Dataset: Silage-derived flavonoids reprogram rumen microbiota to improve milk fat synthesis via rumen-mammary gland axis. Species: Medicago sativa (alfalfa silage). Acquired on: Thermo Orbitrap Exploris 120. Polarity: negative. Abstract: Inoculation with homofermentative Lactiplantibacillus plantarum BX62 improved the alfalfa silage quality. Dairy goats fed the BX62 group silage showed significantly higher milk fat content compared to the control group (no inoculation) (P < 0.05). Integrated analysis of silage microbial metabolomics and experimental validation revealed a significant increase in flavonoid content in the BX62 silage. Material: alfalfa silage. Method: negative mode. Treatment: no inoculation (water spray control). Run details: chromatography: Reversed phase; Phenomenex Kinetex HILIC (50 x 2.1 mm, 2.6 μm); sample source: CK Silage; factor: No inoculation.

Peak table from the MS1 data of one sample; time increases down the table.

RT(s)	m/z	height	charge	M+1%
190	635.159	2.9e6	1	29
190	424.217	2.4e6	-	-
190	95.243	1.9e6	-	-
190	319.175	1.5e6	-	-
190	211.133	1.5e6	-	-
190	375.201	1.5e6	-	-
190	273.123	1.2e6	-	-
190	330.154	1.2e6	-	-
190	265.120	1.2e6	-	-
190	609.152	1.1e6	-	-
190	485.168	9.8e5	-	-
190	907.254	9.4e5	-	-
190	801.146	9.2e5	-	-
190	333.155	9.2e5	-	-
190	1003.698	5.9e6	2	177
190	289.164	4.5e6	-	-
190	144.045	3.7e6	-	-
190	667.186	3.6e6	1	26
190	341.138	3.4e6	-	-
190	857.677	2.2e6	-	-
190	120.012	2.1e6	-	-
190	808.211	1.8e6	2	87
190	315.144	1.6e6	-	-
190	680.165	1.5e6	2	61
190	525.105	1.0e6	-	-
190	436.163	1.0e6	-	-
190	325.128	9.3e5	-	-
191	783.138	2.8e6	1	42
191	843.199	2.2e6	1	52
191	643.237	1.9e6	-	-
191	619.193	1.9e6	1	55
191	421.094	1.7e6	-	-
191	842.170	1.4e6	2	83
191	475.157	1.4e6	-	-
191	812.318	1.3e6	-	-
191	91.055	7.5e6	-	-
191	391.065	5.2e6	-	-
191	793.206	4.1e6	2	84
191	247.154	3.5e6	-	-
191	393.081	3.2e6	-	-
191	135.045	2.9e6	-	-
191	209.081	1.9e6	-	-
191	295.081	1.5e6	-	-
191	818.228	1.0e6	-	-
191	274.092	9.8e5	-	-
191	417.117	9.5e5	-	-
191	317.065	7.6e6	1	20
191	630.244	7.6e6	1	36
191	915.181	4.7e6	2	89
191	703.134	3.0e6	1	35
191	778.201	2.7e6	2	80
191	299.055	2.1e6	-	-
191	377.144	1.5e6	-	-
191	435.295	1.3e6	-	-
191	461.180	1.2e6	-	-
191	725.145	1.2e6	-	-
191	721.326	1.1e6	2	63
191	239.092	1.0e6	-	-
191	793.257	9.7e5	-	-
192	799.169	7.4e6	1	39
192	988.191	4.4e6	2	102
192	678.166	4.2e6	1	35
192	263.055	3.5e6	-	-
192	314.618	3.1e6	2	29
192	391.160	2.5e6	-	-
192	269.138	1.9e6	-	-
192	892.248	1.5e6	-	-
192	506.213	1.1e6	-	-
192	363.154	9.9e5	-	-
192	375.157	9.8e5	-	-
192	387.074	6.9e6	1	22
192	553.207	3.9e6	1	34
192	475.087	3.0e6	-	-
192	615.190	2.6e6	1	38
192	527.211	2.5e6	-	-
192	577.238	2.2e6	1	39
192	567.185	2.1e6	1	39
192	779.289	2.1e6	1	46
192	329.077	2.0e6	-	-
192	350.144	1.9e6	-	-
192	538.228	1.4e6	-	-
192	597.283	1.1e6	-	-
192	437.050	7.5e6	1	27
192	421.055	7.1e6	1	29
192	227.128	5.3e6	-	-
192	575.306	5.3e6	1	29
192	331.211	3.9e6	-	-
192	143.071	2.4e6	-	-
192	319.045	2.2e6	-	-
192	617.280	2.0e6	2	74
192	706.320	1.9e6	2	62
192	401.123	1.4e6	-	-
192	522.185	1.3e6	-	-
192	271.190	1.2e6	-	-
192	284.149	1.2e6	-	-
192	989.695	1.2e6	-	-
192	763.196	1.1e6	-	-
192	331.139	1.0e6	-	-
192	307.167	9.7e5	-	-
193	511.115	5.5e6	2	57
193	811.313	2.9e6	-	-
193	551.190	1.8e6	-	-
193	311.149	1.5e6	-	-
193	796.198	1.3e6	-	-
193	160.040	1.1e6	-	-
193	613.228	3.0e6	1	36
193	488.095	2.0e6	-	-
193	787.206	1.9e6	-	-
193	240.087	1.5e6	-	-
193	223.108	1.3e6	-	-
193	839.310	1.2e6	-	-
193	372.166	1.2e6	-	-
193	253.143	1.1e6	-	-
193	344.170	1.0e6	-	-
193	260.035	9.6e5	-	-
193	197.117	5.3e6	-	-
193	406.089	4.1e6	2	44
193	262.071	3.6e6	-	-
193	358.149	3.6e6	-	-
193	303.089	2.6e6	-	-
193	509.110	2.0e6	2	49
193	347.170	1.6e6	-	-
193	342.154	1.5e6	-	-
193	331.045	1.4e6	-	-
193	333.118	1.3e6	-	-
193	328.175	1.2e6	-	-
193	289.128	1.1e6	-	-
193	293.102	1.1e6	-	-
193	679.260	9.8e5	-	-
194	373.149	7.7e6	1	15
194	297.064	6.2e6	1	12
194	496.110	6.0e6	2	54
194	621.144	5.7e6	1	30
194	900.176	3.6e6	2	72
194	363.238	3.3e6	1	27
194	813.188	3.3e6	1	47
194	343.153	2.8e6	-	-
194	258.134	2.4e6	-	-
194	307.118	2.1e6	-	-
194	973.687	1.9e6	-	-
194	321.118	1.8e6	-	-
194	307.081	1.8e6	-	-
194	687.155	1.3e6	-	-
194	316.139	1.3e6	-	-
194	510.099	1.2e6	-	-
194	385.065	1.2e6	-	-
194	619.165	1.0e6	-	-
194	604.302	9.5e5	-	-
194	353.101	7.8e6	1	21
194	275.185	5.5e6	1	17
194	341.101	4.1e6	1	19
194	132.078	2.3e6	-	-
194	343.081	1.9e6	-	-
194	307.131	1.7e6	-	-
194	787.279	1.7e6	-	-
194	447.164	1.4e6	-	-
194	766.190	1.3e6	-	-
194	306.118	1.2e6	-	-
194	279.099	1.2e6	-	-
194	393.099	1.1e6	-	-
194	544.250	1.1e6	-	-
194	356.170	1.0e6	-	-
194	320.099	7.2e6	2	37
194	273.170	5.2e6	-	-
194	392.174	4.1e6	1	25
194	225.112	3.5e6	-	-
194	672.149	2.0e6	-	-
194	77.039	1.8e6	-	-
194	294.133	1.6e6	-	-
194	549.196	1.5e6	-	-
194	493.149	1.3e6	-	-
194	91.908	1.2e6	-	-
194	265.071	1.2e6	-	-
194	827.666	1.2e6	-	-
195	399.131	2.6e6	-	-
195	648.155	2.5e6	1	33
195	330.154	1.3e6	-	-
195	302.159	1.3e6	-	-
195	218.147	1.2e6	-	-
195	891.745	1.1e6	-	-
195	367.211	1.1e6	-	-
195	323.574	1.0e6	-	-
195	967.284	9.3e5	-	-
195	371.112	7.3e6	1	20
195	193.050	6.5e6	-	-
195	597.196	3.2e6	1	40
195	299.149	2.8e6	-	-
195	489.138	2.7e6	-	-
195	431.170	2.3e6	-	-
195	167.034	2.2e6	-	-
195	273.076	1.8e6	-	-
195	157.086	1.8e6	-	-
195	346.168	1.7e6	-	-
195	409.235	1.6e6	-	-
195	736.180	1.4e6	-	-
195	705.252	1.3e6	-	-
195	445.076	1.2e6	-	-
196	258.092	7.4e6	2	24
196	494.105	6.5e6	-	-
196	269.044	5.4e6	1	18
